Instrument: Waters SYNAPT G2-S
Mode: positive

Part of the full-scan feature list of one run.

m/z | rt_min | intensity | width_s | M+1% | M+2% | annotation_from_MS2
201.163 | 6.54 | 5.7e3 | 20 | - | - |
482.219 | 6.54 | 5.5e3 | 25 | 28 | - |
237.147 | 6.54 | 5.3e3 | 20 | - | - |
269.190 | 6.54 | 3.7e3 | 20 | - | - |
219.174 | 6.54 | 3.6e3 | 25 | - | - |
549.262 | 6.54 | 3.5e3 | 17 | - | - |
389.119 | 6.54 | 3.5e3 | 17 | - | - |
180.102 | 6.54 | 3.0e3 | 20 | - | - |
145.102 | 6.54 | 2.9e3 | 62 | - | - |
337.251 | 6.54 | 2.1e3 | 34 | - | - |
191.106 | 6.54 | 2.1e3 | 24 | - | - |
439.192 | 6.54 | 2.1e3 | 42 | - | - |
175.112 | 6.54 | 2.0e3 | 29 | - | - |
263.163 | 6.54 | 1.9e3 | 37 | - | - |
275.125 | 6.54 | 1.8e3 | 37 | - | - |
237.184 | 6.54 | 1.7e3 | 37 | - | - |
251.179 | 6.54 | 1.7e3 | 20 | - | - |
163.114 | 6.54 | 1.6e3 | 42 | - | - |
353.157 | 6.54 | 1.5e3 | 16 | - | - |
135.117 | 6.62 | 1.4e4 | 16 | - | - |
173.078 | 6.62 | 5.2e3 | 29 | - | - |
107.086 | 6.62 | 3.0e3 | 16 | - | - |
135.080 | 6.62 | 2.7e3 | 37 | - | - |
163.112 | 6.62 | 2.6e3 | 20 | - | - |
177.091 | 6.62 | 2.2e3 | 29 | - | - |
261.146 | 6.62 | 1.5e3 | 25 | - | - |
312.216 | 6.68 | 1.1e5 | 29 | - | - |
430.293 | 6.68 | 1.8e4 | 20 | - | - |
451.192 | 6.68 | 1.8e4 | 17 | - | - |
437.213 | 6.68 | 4.4e3 | 17 | - | - |
253.142 | 6.68 | 4.4e3 | 29 | - | - |
235.169 | 6.68 | 2.8e3 | 34 | - | - |
551.280 | 6.68 | 2.6e3 | 61 | - | - |
189.163 | 6.68 | 2.6e3 | 34 | - | - |
147.117 | 6.68 | 2.4e3 | 29 | - | - |
233.116 | 6.68 | 2.3e3 | 45 | - | - |
203.179 | 6.68 | 1.6e3 | 25 | - | - |
314.232 | 6.74 | 2.7e5 | 16 | 16 | - |
356.242 | 6.74 | 5.5e4 | 12 | 22 | - |
392.278 | 6.74 | 1.4e4 | 29 | - | - |
426.266 | 6.74 | 1.3e4 | 17 | - | - |
162.112 | 6.74 | 1.0e4 | 29 | - | - |
257.153 | 6.74 | 8.4e3 | 12 | - | - |
367.135 | 6.74 | 6.8e3 | 42 | - | - |
295.150 | 6.74 | 5.7e3 | 32 | - | - |
279.158 | 6.74 | 5.5e3 | 16 | - | - |
201.054 | 6.74 | 4.6e3 | 12 | - | - |
402.284 | 6.74 | 3.8e3 | 12 | - | - |
105.070 | 6.74 | 2.2e3 | 61 | - | - |
193.123 | 6.74 | 1.7e3 | 29 | - | - |
149.133 | 6.74 | 1.6e3 | 45 | - | - |
391.135 | 6.82 | 1.1e4 | 20 | 19 | - |
199.021 | 6.82 | 1.0e4 | 17 | - | - |
277.140 | 6.82 | 2.8e3 | 20 | - | - |
215.104 | 6.82 | 2.8e3 | 29 | - | - |
299.198 | 6.82 | 2.6e3 | 50 | - | - |
589.297 | 6.82 | 2.3e3 | 20 | - | - |
453.208 | 6.82 | 2.2e3 | 34 | - | - |
172.976 | 6.82 | 1.9e3 | 57 | - | - |
358.258 | 6.88 | 5.8e5 | 13 | - | - |
237.148 | 6.88 | 2.9e4 | 17 | - | - |
357.278 | 6.88 | 1.5e4 | 17 | - | - |
591.312 | 6.88 | 1.3e4 | 22 | - | - |
161.133 | 6.88 | 8.4e3 | 17 | - | - |
413.177 | 6.88 | 7.0e3 | 17 | - | - |
321.167 | 6.88 | 5.8e3 | 25 | - | - |
179.143 | 6.88 | 5.4e3 | 12 | - | - |
355.262 | 6.88 | 4.4e3 | 29 | 31 | - |
137.133 | 6.88 | 4.0e3 | 22 | - | - |
195.137 | 6.88 | 2.5e3 | 24 | - | - |
119.086 | 6.88 | 2.4e3 | 66 | - | - |
144.992 | 6.88 | 1.6e3 | 37 | - | - |
316.248 | 6.96 | 1.6e4 | 17 | 21 | - |
318.209 | 6.96 | 3.4e3 | 25 | - | - |
455.223 | 6.96 | 1.6e3 | 20 | - | - |
415.192 | 7.02 | 6.6e4 | 17 | - | - |
369.151 | 7.02 | 1.2e4 | 24 | - | - |
441.208 | 7.02 | 1.1e4 | 17 | - | - |
251.127 | 7.02 | 9.3e3 | 17 | - | - |
328.247 | 7.02 | 9.0e3 | 17 | 22 | - |
489.243 | 7.02 | 7.9e3 | 25 | - | - |
255.210 | 7.02 | 6.5e3 | 20 | - | - |
393.150 | 7.02 | 5.8e3 | 17 | - | - |
261.109 | 7.02 | 5.6e3 | 20 | - | - |
356.242 | 7.02 | 5.6e3 | 13 | - | - |
437.174 | 7.02 | 4.3e3 | 20 | - | - |
431.241 | 7.02 | 4.0e3 | 25 | - | - |
300.198 | 7.02 | 3.3e3 | 24 | - | - |
213.146 | 7.02 | 2.4e3 | 25 | - | - |
265.179 | 7.02 | 1.9e3 | 25 | - | - |
340.247 | 7.10 | 2.8e4 | 15 | - | - |
414.299 | 7.16 | 2.3e4 | 20 | - | - | C26H40NO3+
344.188 | 7.16 | 5.5e3 | 12 | - | - |
533.312 | 7.16 | 3.2e3 | 25 | - | - |
384.273 | 7.16 | 3.0e3 | 33 | - | - |
163.148 | 7.16 | 2.2e3 | 17 | - | - |
463.192 | 7.16 | 1.7e3 | 32 | - | - |
555.307 | 7.21 | 1.8e5 | 12 | 29 | - |
531.307 | 7.21 | 5.7e3 | 23 | - | - |
512.265 | 7.21 | 1.8e3 | 12 | - | - |
342.263 | 7.29 | 1.7e4 | 16 | 22 | - |
448.303 | 7.29 | 2.3e3 | 12 | - | - |
513.265 | 7.35 | 4.3e3 | 16 | - | - |
437.213 | 7.43 | 8.3e3 | 16 | - | - |
395.166 | 7.43 | 2.4e3 | 12 | - | - |
203.179 | 7.43 | 2.0e3 | 16 | - | - |
410.289 | 7.43 | 1.7e3 | 25 | - | - |
416.314 | 7.49 | 1.2e4 | 16 | - | - |
115.964 | 7.62 | 2.3e3 | 129 | - | - |
367.208 | 7.76 | 2.8e3 | 28 | - | - |
350.253 | 7.82 | 2.5e3 | 31 | 20 | - |
329.228 | 7.82 | 1.9e3 | 16 | - | - |
337.234 | 8.03 | 3.2e3 | 15 | - | - |
337.104 | 8.09 | 3.7e4 | 12 | - | - |
307.187 | 8.09 | 1.5e3 | 16 | - | - |
141.984 | 8.14 | 2.2e3 | 129 | - | - |
359.239 | 8.22 | 1.1e4 | 20 | 14 | 3 |
332.330 | 8.22 | 9.6e3 | 20 | - | - |
241.177 | 8.28 | 4.9e3 | 16 | - | - |
139.988 | 8.36 | 5.7e3 | 137 | - | - |
286.309 | 8.36 | 2.8e3 | 16 | - | - |
200.200 | 8.36 | 2.5e3 | 23 | - | - |
100.957 | 8.42 | 3.0e3 | 137 | - | - |
289.153 | 8.50 | 1.4e4 | 23 | - | - |
235.169 | 8.50 | 4.1e3 | 16 | - | - |
360.362 | 8.55 | 1.5e3 | 28 | - | - |
365.134 | 8.61 | 3.0e4 | 12 | 20 | - |
381.108 | 8.61 | 2.4e3 | 12 | - | - |
335.218 | 8.69 | 4.6e3 | 12 | 16 | - |
269.208 | 8.69 | 2.6e3 | 16 | - | - |
313.234 | 8.69 | 1.8e3 | 20 | - | - |
124.965 | 8.69 | 1.6e3 | 115 | - | - |
335.124 | 8.75 | 9.0e4 | 12 | - | - |
351.098 | 8.75 | 3.4e4 | 12 | - | - |
317.207 | 8.75 | 8.7e3 | 16 | - | - |
277.214 | 8.75 | 2.9e3 | 21 | - | - |
149.024 | 8.75 | 2.0e3 | 12 | - | - |
377.206 | 8.75 | 1.9e3 | 16 | - | - |
279.192 | 8.75 | 1.8e3 | 25 | - | - |
133.064 | 8.75 | 1.5e3 | 132 | - | - |
301.140 | 8.83 | 4.3e4 | 13 | - | - |
343.220 | 8.83 | 1.5e3 | 16 | - | - |
319.223 | 8.96 | 5.9e3 | 15 | - | - |
228.232 | 9.02 | 5.9e3 | 17 | - | - |
551.353 | 9.08 | 1.7e4 | 20 | - | - |
507.326 | 9.08 | 1.5e4 | 15 | - | - |
419.275 | 9.08 | 6.0e3 | 12 | - | - |
375.248 | 9.08 | 4.6e3 | 12 | - | - |
313.213 | 9.08 | 4.1e3 | 15 | - | - |
327.250 | 9.08 | 3.2e3 | 15 | - | - |
283.224 | 9.08 | 2.8e3 | 23 | - | - |
331.224 | 9.08 | 2.7e3 | 17 | - | - |
291.229 | 9.08 | 1.5e3 | 20 | - | - |
327.228 | 9.16 | 3.4e3 | 17 | 17 | - |
363.249 | 9.16 | 2.8e3 | 17 | - | - |
550.430 | 9.16 | 1.6e3 | 23 | 57 | - |
350.265 | 9.22 | 3.7e3 | 17 | - | - |
309.203 | 9.22 | 2.5e3 | 17 | - | - |
297.239 | 9.30 | 1.8e4 | 13 | 15 | - |
228.231 | 9.30 | 2.9e3 | 17 | - | - |
429.317 | 9.36 | 1.7e4 | 20 | - | - |
385.291 | 9.36 | 9.3e3 | 17 | - | - |
341.265 | 9.36 | 8.7e3 | 17 | 24 | - |
677.477 | 9.36 | 4.3e3 | 17 | - | - |
561.395 | 9.36 | 2.8e3 | 17 | - | - |
535.323 | 9.36 | 1.8e3 | 12 | - | - |
305.246 | 9.36 | 1.5e3 | 20 | - | - |
311.255 | 9.55 | 4.9e4 | 15 | 18 | - |
355.281 | 9.55 | 1.8e4 | 20 | 17 | - |
311.125 | 9.55 | 7.0e3 | 25 | 15 | - |
735.519 | 9.55 | 5.0e3 | 12 | - | - |
327.229 | 9.55 | 3.0e3 | 20 | - | - |
373.232 | 9.55 | 2.9e3 | 12 | - | - |
327.099 | 9.55 | 2.4e3 | 25 | 17 | - |
443.332 | 9.55 | 2.2e3 | 33 | - | - |
487.359 | 9.55 | 1.9e3 | 32 | - | - |
337.234 | 9.63 | 2.5e4 | 13 | - | - |
170.096 | 9.63 | 7.0e3 | 241 | - | - | C12H12N+
575.410 | 9.63 | 4.4e3 | 15 | - | - |
256.262 | 9.63 | 3.1e3 | 17 | - | - |
531.385 | 9.63 | 2.8e3 | 20 | 36 | - |
353.207 | 9.63 | 2.6e3 | 20 | - | - |
282.279 | 9.69 | 9.0e3 | 17 | - | - |
399.307 | 9.69 | 4.5e3 | 32 | - | - |
184.889 | 9.77 | 2.9e3 | 88 | - | - |
282.221 | 9.77 | 2.7e3 | 44 | - | - |
200.862 | 9.77 | 1.8e3 | 85 | - | - |
522.595 | 9.77 | 1.7e3 | 13 | - | - |
325.271 | 9.83 | 1.8e4 | 15 | - | - |
171.149 | 9.83 | 1.9e3 | 258 | - | - |
481.313 | 9.83 | 1.6e3 | 17 | - | - |
550.626 | 9.97 | 2.0e4 | 12 | - | - |
413.322 | 9.97 | 1.6e4 | 16 | - | - |
369.296 | 9.97 | 1.3e4 | 16 | 24 | - |
457.349 | 9.97 | 1.2e4 | 16 | - | - |
501.375 | 9.97 | 7.4e3 | 20 | - | - |
317.120 | 9.97 | 2.3e3 | 249 | 18 | - |
385.270 | 9.97 | 1.8e3 | 12 | - | - |
279.093 | 10.10 | 2.2e3 | 241 | - | - |
261.109 | 10.10 | 1.5e3 | 278 | - | - |
173.078 | 10.16 | 6.9e3 | 249 | 10 | - |
273.094 | 10.24 | 1.9e3 | 248 | - | - |
385.233 | 10.24 | 1.5e3 | 21 | - | - |
495.337 | 10.30 | 1.2e4 | 20 | - | - |
471.363 | 10.30 | 3.2e3 | 23 | - | - |
565.384 | 10.30 | 1.7e3 | 12 | - | - |
284.294 | 10.30 | 1.6e3 | 20 | - | - |
383.312 | 10.30 | 1.6e3 | 28 | - | - |
257.135 | 10.38 | 1.5e3 | 245 | - | - |
524.358 | 10.57 | 1.2e4 | 12 | 59 | - |
532.845 | 10.57 | 1.6e3 | 16 | - | - |
393.296 | 10.71 | 1.7e4 | 13 | - | - |
413.265 | 10.71 | 3.8e3 | 23 | 27 | - |
429.239 | 10.71 | 2.5e3 | 28 | 37 | - |
553.379 | 10.77 | 9.0e3 | 12 | 62 | - |
273.167 | 10.77 | 3.4e3 | 236 | - | - |
561.365 | 10.77 | 2.5e3 | 25 | - | - |
338.341 | 10.96 | 7.3e3 | 20 | - | - |
229.141 | 10.96 | 5.2e3 | 245 | - | - |
582.400 | 11.10 | 1.0e4 | 13 | 62 | - |
590.385 | 11.10 | 2.0e3 | 13 | - | - |
457.270 | 11.18 | 3.3e3 | 28 | 34 | - |
441.295 | 11.23 | 3.6e3 | 23 | 33 | - |
611.420 | 11.37 | 7.1e3 | 16 | 68 | - |
619.408 | 11.37 | 1.8e3 | 12 | - | - |
122.097 | 11.56 | 1.6e3 | 225 | - | - |
640.440 | 11.70 | 4.8e3 | 16 | 64 | - |
637.962 | 11.70 | 3.1e3 | 16 | 85 | - |
301.074 | 11.78 | 1.6e3 | 253 | - | - |
669.460 | 12.11 | 2.4e3 | 16 | 71 | - |
666.983 | 12.11 | 2.1e3 | 16 | - | - |
123.092 | 12.11 | 1.8e3 | 225 | - | - |
631.105 | 12.24 | 1.6e3 | 23 | - | - |
610.181 | 12.30 | 1.3e4 | 16 | 51 | 45 |
631.114 | 12.30 | 2.5e3 | 12 | - | - |
632.111 | 12.30 | 1.9e3 | 16 | - | - |
537.353 | 12.57 | 1.6e3 | 16 | - | - |
684.200 | 12.63 | 5.2e3 | 16 | 55 | 53 |
705.128 | 12.63 | 1.9e3 | 16 | 68 | 65 |
553.366 | 12.77 | 9.2e3 | 12 | - | - |
125.083 | 12.77 | 2.5e3 | 241 | - | - |
215.125 | 12.90 | 4.1e3 | 245 | - | - |
701.406 | 12.90 | 4.0e3 | 12 | 37 | - |
685.431 | 12.90 | 3.9e3 | 12 | - | - |
124.087 | 12.96 | 1.1e4 | 236 | - | - |
217.104 | 13.10 | 6.5e3 | 245 | - | - |
102.128 | 13.18 | 4.7e3 | 15 | - | - |
232.897 | 13.18 | 2.5e3 | 20 | - | - |
216.923 | 13.18 | 1.8e3 | 28 | - | - |
248.870 | 13.18 | 1.5e3 | 15 | - | - |
103.956 | 13.24 | 6.5e3 | 24 | - | - |
128.143 | 13.24 | 3.9e3 | 17 | - | - |
144.982 | 13.24 | 3.8e3 | 68 | - | - |
105.954 | 13.24 | 3.4e3 | 56 | - | - |
194.117 | 13.24 | 2.6e3 | 20 | - | - |
165.113 | 13.24 | 1.9e3 | 20 | - | - |
146.980 | 13.24 | 1.8e3 | 116 | - | - |
274.873 | 13.24 | 1.8e3 | 25 | - | - |
436.857 | 13.24 | 1.8e3 | 15 | - | - |
213.110 | 13.24 | 1.8e3 | 68 | - | - |
148.087 | 13.24 | 1.5e3 | 104 | - | - |
352.897 | 13.24 | 1.5e3 | 15 | - | - |
230.140 | 13.30 | 5.4e3 | 20 | - | - |
158.096 | 13.30 | 1.8e3 | 64 | - | - |
271.166 | 13.30 | 1.5e3 | 15 | - | - |
247.166 | 13.38 | 3.8e3 | 15 | - | - |
125.986 | 13.43 | 1.0e4 | 20 | 5 | - |
133.929 | 13.43 | 5.9e3 | 12 | - | - |
101.950 | 13.43 | 5.4e3 | 12 | - | - |
133.063 | 13.43 | 2.4e3 | 16 | - | - |
122.964 | 13.43 | 2.3e3 | 16 | - | - |
144.992 | 13.43 | 2.1e3 | 31 | - | - |
109.969 | 13.43 | 1.8e3 | 20 | - | - |
130.958 | 13.43 | 1.8e3 | 16 | - | - |
131.930 | 13.51 | 1.1e4 | 16 | - | - |
184.885 | 13.51 | 3.0e3 | 16 | - | - |
156.890 | 13.51 | 2.0e3 | 16 | - | - |
241.883 | 13.51 | 1.7e3 | 16 | - | - |
197.916 | 13.51 | 1.5e3 | 16 | - | - |
230.889 | 13.57 | 2.0e3 | 28 | - | - |
113.964 | 13.71 | 2.1e4 | 36 | - | - |
142.966 | 13.71 | 3.2e3 | 39 | - | - |
172.977 | 13.71 | 1.9e3 | 47 | - | - |
137.988 | 13.76 | 2.1e4 | 36 | 6 | - |
141.959 | 13.76 | 5.9e3 | 44 | - | - |
126.972 | 13.76 | 4.5e3 | 44 | - | - |
236.938 | 13.76 | 4.0e3 | 60 | - | - |
158.961 | 13.76 | 2.9e3 | 52 | - | - |
191.940 | 13.76 | 2.9e3 | 39 | - | - |
117.935 | 13.76 | 2.8e3 | 55 | - | - |
131.951 | 13.76 | 1.7e3 | 47 | - | - |
201.887 | 13.76 | 1.5e3 | 36 | - | - |
112.956 | 13.84 | 3.4e3 | 52 | - | - |
114.971 | 13.84 | 2.7e3 | 44 | - | - |
262.857 | 13.84 | 2.7e3 | 39 | - | - |
192.948 | 13.84 | 1.9e3 | 60 | - | - |
275.888 | 13.84 | 1.5e3 | 31 | - | - |
130.967 | 13.90 | 3.2e3 | 52 | - | - |
115.966 | 13.90 | 1.6e3 | 36 | - | - |
